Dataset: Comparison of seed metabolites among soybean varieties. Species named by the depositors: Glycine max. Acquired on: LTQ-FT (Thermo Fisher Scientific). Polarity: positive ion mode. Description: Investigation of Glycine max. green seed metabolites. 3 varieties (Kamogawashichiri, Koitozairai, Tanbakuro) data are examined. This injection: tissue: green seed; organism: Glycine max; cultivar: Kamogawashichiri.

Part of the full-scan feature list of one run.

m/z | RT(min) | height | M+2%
742.539 | 39.85 | 1.7e3 | -
235.187 | 39.85 | 9.5e2 | -
379.045 | 39.85 | 8.4e2 | -
1139.565 | 39.93 | 1.5e3 | -
811.398 | 39.93 | 1.0e3 | -
540.592 | 39.93 | 1.0e3 | -
560.337 | 39.97 | 2.2e3 | -
466.293 | 39.97 | 1.7e3 | -
449.239 | 39.97 | 1.1e3 | -
685.417 | 39.97 | 1.0e3 | -
1118.855 | 40.02 | 9.4e2 | -
378.016 | 40.06 | 2.5e3 | -
449.253 | 40.06 | 1.4e3 | -
1120.755 | 40.06 | 1.4e3 | -
683.464 | 40.06 | 1.3e3 | -
601.426 | 40.06 | 1.2e3 | -
1132.705 | 40.06 | 1.1e3 | -
607.265 | 40.06 | 1.1e3 | -
309.998 | 40.06 | 9.9e2 | -
449.266 | 40.11 | 6.0e3 | -
450.270 | 40.11 | 3.0e3 | -
1101.640 | 40.11 | 1.4e3 | -
1186.765 | 40.11 | 1.3e3 | -
714.523 | 40.11 | 1.0e3 | -
811.444 | 40.11 | 9.4e2 | -
787.604 | 40.15 | 2.0e3 | -
449.272 | 40.15 | 1.2e3 | -
1147.759 | 40.19 | 1.1e3 | -
1133.708 | 40.19 | 1.0e3 | -
810.327 | 40.24 | 9.0e2 | -
1139.698 | 40.28 | 1.7e3 | -
1102.542 | 40.28 | 1.6e3 | -
712.500 | 40.28 | 1.2e3 | -
1119.555 | 40.28 | 1.2e3 | -
786.555 | 40.28 | 9.0e2 | -
376.019 | 40.33 | 2.4e3 | -
710.484 | 40.33 | 1.6e3 | -
1124.555 | 40.33 | 9.2e2 | -
1119.602 | 40.33 | 8.5e2 | -
685.448 | 40.37 | 1.3e3 | -
1123.509 | 40.37 | 1.3e3 | -
1103.758 | 40.37 | 8.4e2 | -
1140.572 | 40.37 | 8.4e2 | -
1124.598 | 40.37 | 8.3e2 | -
810.350 | 40.42 | 1.0e3 | -
449.272 | 40.42 | 9.5e2 | -
540.612 | 40.46 | 4.1e3 | -
378.041 | 40.46 | 3.6e3 | -
609.268 | 40.50 | 1.7e3 | -
810.898 | 40.50 | 1.1e3 | -
188.017 | 40.50 | 9.9e2 | -
709.481 | 40.55 | 2.4e3 | -
703.510 | 40.55 | 2.1e3 | -
1120.754 | 40.55 | 1.9e3 | -
834.540 | 40.55 | 1.6e3 | -
308.001 | 40.55 | 1.2e3 | -
405.197 | 40.55 | 1.1e3 | -
235.177 | 40.59 | 2.5e3 | -
726.507 | 40.59 | 1.3e3 | -
1123.735 | 40.59 | 1.2e3 | -
520.301 | 40.63 | 2.3e3 | -
541.282 | 40.63 | 1.6e3 | -
724.492 | 40.63 | 1.5e3 | -
743.542 | 40.63 | 1.0e3 | -
266.232 | 40.67 | 1.8e3 | -
573.488 | 40.67 | 1.8e3 | -
378.030 | 40.67 | 1.7e3 | -
1132.707 | 40.67 | 1.5e3 | -
739.487 | 40.67 | 1.3e3 | -
379.032 | 40.67 | 8.8e2 | -
260.165 | 40.71 | 3.7e3 | -
534.352 | 40.71 | 1.6e3 | -
599.385 | 40.75 | 1.5e3 | -
517.356 | 40.75 | 1.2e3 | -
1132.791 | 40.75 | 1.2e3 | -
534.375 | 40.79 | 1.5e3 | -
454.264 | 40.79 | 1.4e3 | -
1132.835 | 40.79 | 1.2e3 | -
534.383 | 40.79 | 1.2e3 | -
454.279 | 40.82 | 2.8e3 | -
293.211 | 40.82 | 2.3e3 | -
454.272 | 40.82 | 1.3e3 | -
1125.659 | 40.82 | 1.0e3 | -
520.379 | 40.85 | 5.3e3 | -
973.626 | 40.85 | 5.2e3 | -
260.175 | 40.85 | 4.5e3 | -
520.282 | 40.85 | 4.2e3 | -
520.387 | 40.85 | 4.1e3 | -
260.161 | 40.85 | 3.4e3 | -
1204.812 | 40.85 | 3.2e3 | -
520.264 | 40.85 | 2.4e3 | -
173.442 | 40.85 | 2.2e3 | -
1226.797 | 40.85 | 2.2e3 | -
1039.627 | 40.85 | 1.9e3 | -
173.447 | 40.85 | 1.9e3 | -
520.243 | 40.85 | 1.7e3 | -
520.404 | 40.85 | 1.6e3 | -
173.441 | 40.85 | 1.5e3 | -
260.149 | 40.85 | 1.5e3 | -
1039.727 | 40.85 | 1.4e3 | -
378.046 | 40.85 | 1.4e3 | -
173.439 | 40.85 | 1.2e3 | -
260.173 | 40.89 | 5.1e3 | -
260.159 | 40.89 | 4.6e3 | -
260.667 | 40.89 | 4.5e3 | -
1128.614 | 40.89 | 3.8e3 | -
260.157 | 40.89 | 3.6e3 | -
173.445 | 40.89 | 3.2e3 | -
260.177 | 40.89 | 3.0e3 | -
454.300 | 40.89 | 2.4e3 | -
173.444 | 40.89 | 2.3e3 | -
454.307 | 40.89 | 1.9e3 | -
173.449 | 40.89 | 9.8e2 | -
521.306 | 40.92 | 3.6e3 | -
1257.840 | 40.92 | 3.0e3 | -
1039.601 | 40.92 | 3.0e3 | 53
832.626 | 40.92 | 2.7e3 | -
1039.567 | 40.92 | 2.5e3 | -
377.041 | 40.92 | 2.3e3 | -
381.036 | 40.92 | 2.2e3 | -
1494.630 | 40.92 | 2.1e3 | -
520.249 | 40.92 | 2.1e3 | -
173.448 | 40.92 | 1.6e3 | -
520.412 | 40.92 | 1.3e3 | -
260.153 | 40.92 | 1.1e3 | -
236.186 | 40.92 | 9.6e2 | -
227.145 | 40.92 | 9.6e2 | -
743.510 | 40.92 | 9.3e2 | -
520.453 | 40.92 | 8.5e2 | -
173.447 | 40.95 | 2.0e3 | -
810.873 | 40.95 | 2.0e3 | -
1227.800 | 40.95 | 1.8e3 | -
380.026 | 40.95 | 1.5e3 | -
260.182 | 40.95 | 1.1e3 | -
1119.779 | 40.98 | 2.2e3 | -
260.180 | 40.98 | 1.9e3 | -
1139.742 | 40.98 | 1.5e3 | -
1139.574 | 40.98 | 1.4e3 | -
1123.762 | 40.98 | 1.2e3 | -
1139.614 | 41.05 | 2.4e3 | -
650.439 | 41.05 | 2.1e3 | -
304.641 | 41.05 | 1.5e3 | -
738.454 | 41.05 | 1.1e3 | -
810.351 | 41.05 | 9.5e2 | -
480.308 | 41.16 | 3.9e3 | -
1147.759 | 41.16 | 1.4e3 | -
626.279 | 41.20 | 1.3e3 | -
710.484 | 41.25 | 1.6e3 | -
810.394 | 41.25 | 1.3e3 | -
723.496 | 41.25 | 1.2e3 | -
1132.829 | 41.25 | 9.2e2 | -
707.465 | 41.29 | 2.7e3 | -
1140.703 | 41.29 | 1.3e3 | -
117.589 | 41.29 | 1.0e3 | -
1124.511 | 41.29 | 1.0e3 | -
236.185 | 41.33 | 2.2e3 | -
378.015 | 41.33 | 1.9e3 | -
683.464 | 41.33 | 1.4e3 | -
405.197 | 41.33 | 8.3e2 | -
1120.754 | 41.38 | 1.6e3 | -
1132.652 | 41.38 | 1.3e3 | -
1124.736 | 41.38 | 1.1e3 | -
756.594 | 41.38 | 8.3e2 | -
433.235 | 41.42 | 4.1e3 | -
376.019 | 41.42 | 2.3e3 | -
935.650 | 41.42 | 1.6e3 | -
593.515 | 41.42 | 1.5e3 | -
517.337 | 41.47 | 2.9e3 | -
534.364 | 41.47 | 2.5e3 | -
728.523 | 41.47 | 1.5e3 | -
1124.765 | 41.47 | 1.2e3 | -
379.030 | 41.47 | 8.4e2 | -
834.540 | 41.55 | 1.9e3 | -
391.286 | 41.55 | 1.4e3 | -
810.850 | 41.55 | 1.0e3 | -
607.265 | 41.55 | 9.6e2 | -
1119.865 | 41.60 | 8.3e2 | -
378.052 | 41.64 | 1.0e3 | -
188.017 | 41.64 | 1.0e3 | -
848.564 | 41.69 | 1.2e3 | -
552.354 | 41.69 | 1.0e3 | -
1123.779 | 41.69 | 9.0e2 | -
235.177 | 41.73 | 2.6e3 | -
541.282 | 41.73 | 2.1e3 | -
1123.508 | 41.73 | 1.6e3 | -
855.501 | 41.73 | 9.8e2 | -
1123.817 | 41.73 | 9.4e2 | -
743.543 | 41.78 | 1.3e3 | -
378.046 | 41.78 | 1.2e3 | -
810.828 | 41.78 | 1.0e3 | -
376.018 | 41.82 | 2.1e3 | -
609.267 | 41.82 | 1.8e3 | -
611.288 | 41.82 | 9.8e2 | -
686.452 | 41.82 | 8.7e2 | -
934.646 | 41.87 | 2.5e3 | -
1123.594 | 41.87 | 1.3e3 | -
117.590 | 41.87 | 8.5e2 | -
391.284 | 41.91 | 1.9e3 | -
687.493 | 41.91 | 1.7e3 | -
710.486 | 41.91 | 8.8e2 | -
